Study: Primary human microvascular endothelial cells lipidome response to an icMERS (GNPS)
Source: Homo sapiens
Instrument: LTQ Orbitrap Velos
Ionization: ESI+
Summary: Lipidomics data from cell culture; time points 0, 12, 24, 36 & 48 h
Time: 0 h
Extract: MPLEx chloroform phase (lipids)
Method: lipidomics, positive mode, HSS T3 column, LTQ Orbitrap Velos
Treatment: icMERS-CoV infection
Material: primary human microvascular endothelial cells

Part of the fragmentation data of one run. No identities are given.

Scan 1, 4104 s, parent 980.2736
      m/e Abundance
  281.050       100
  341.017        89
  221.084        87
  149.044        87
  299.061        73
  355.069        72
  225.042        61
  359.027        60
  342.016        43
  282.051        40
  356.069        40
  360.027        39
  285.009        36
  415.035        35
  300.061        33
  239.094        32
  147.065        28
  416.036        26
  222.085        26
  207.032        23
  266.999        19
  429.088        16
  430.090        14
  344.974        13
  226.043        12
  400.984        12
  326.964        11
  286.011         9
  401.985         8
  267.999         7
  474.998         6
  476.007         6
  150.044         6
  324.986         6
  167.055         6
  418.993         5

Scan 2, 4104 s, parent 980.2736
      m/e Abundance
  341.017       100
  281.051        94
  221.084        94
  355.069        89
  299.061        73
  359.028        72
  149.045        66
  225.043        52
  415.036        48
  239.094        29
  285.009        28
  429.088        26
  147.065        19
  400.984        18
  344.976        18
  207.032        15
  266.998        14
  326.965        14
  167.055        10
  475.002         9
  295.103         6
  209.010         5
  324.985         5

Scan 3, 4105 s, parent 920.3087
      m/e Abundance
  221.084       100
  225.043        64
  149.045        41
  281.051        39
  239.095        30
  299.061        28
  207.032        23
  295.102        20
  184.073        15
  147.065        13
  355.069        10
  369.121         7
  167.055         6
  209.011         5

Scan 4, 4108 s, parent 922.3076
      m/e Abundance
  221.084       100
  184.073        69
  225.042        69
  149.044        55
  281.050        34
  239.094        30
  299.061        25
  222.084        24
  207.032        23
  223.081        18
  147.065        17
  295.102        15
  226.043        14
  227.039        13
  282.051        12
  283.048        11
  301.059        10
  639.495         8
  300.062         7
  355.069         7
  240.096         6
  209.010         6
  319.224         6
  296.103         6
  241.090         6
  150.043         6
  151.041         5
  524.575         4
  167.056         4

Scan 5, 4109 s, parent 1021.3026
      m/e Abundance
 1003.058       100
 1004.020        65
  497.513        65
  613.544        55
  525.651        48
  496.558        41
  524.692        39
  614.615        28
  630.630        22
  961.198        21
  658.670        18
  962.182        18
  986.092        16
  978.106        16
  408.284        12
  680.665        10
  963.218        10
  976.988         9
  918.967         9
  585.582         9
  781.871         9
  622.809         9
  766.721         8
  409.379         8
  631.834         8
  949.923         8
  922.035         8
  586.696         8
  947.431         8
  627.727         8
  656.977         8
  538.651         8
  993.630         7
  595.518         7
  976.124         7
  985.353         7

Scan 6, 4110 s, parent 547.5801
      m/e Abundance
  529.569       100
  530.560        46
  474.455        40
  151.131        19
  379.451        13
  193.195        12
  337.367        11
  365.419        10
  463.509        10
  435.482        10
  123.119         9
  421.474         8
  309.348         8
  265.315         8
  137.117         8
  491.382         8
  179.207         8
  306.301         8
  520.666         6
  281.253         5
  235.196         4
  277.322         4
  292.339         4
  139.084         4

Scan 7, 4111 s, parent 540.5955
      m/e Abundance
  540.597       100
  521.584         8
  297.334         3
  283.319         3
  282.315         2
  296.331         2
  232.169         2
  522.587         2

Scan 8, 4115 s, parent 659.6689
      m/e Abundance
  641.728       100
  623.690        13
  309.268        10
  351.273        10
  393.361        10
  267.224         9
  365.322         9
  323.343         9
  407.380         9
  449.467         9
  295.303         8
  435.486         8
  379.332         8
  477.463         8
  603.652         8
  561.596         8
  281.205         8
  421.449         8
  491.467         8
  225.172         8
  519.589         7
  547.465         7
  337.293         7
  533.561         7
  601.677         7
  589.729         7
  463.459         7
  575.615         7
  613.684         6
  253.199         6
  505.554         5
  642.720         5
  197.123         4
  211.198         4
  585.651         4
  571.675         4

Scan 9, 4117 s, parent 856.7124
      m/e Abundance
  184.044       100
  838.863        22
  715.683        19
  537.473        15
  509.407        14
  837.911         7
  523.422         4
  439.344         4
  437.252         4

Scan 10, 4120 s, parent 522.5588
      m/e Abundance
  504.587       100
  505.531        56

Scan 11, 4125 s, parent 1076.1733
      m/e Abundance
  553.610       100
  525.579        94
  524.576        82
  552.607        81
  296.331        43
  297.334        20
  554.613        16
  268.300        15
  526.583        14
  535.599         7
  269.303         6
  507.568         6
  534.597         5
  506.565         5
  300.326         5

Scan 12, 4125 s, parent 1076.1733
      m/e Abundance
  553.597       100
  552.727        99
  524.690        92
  525.584        83
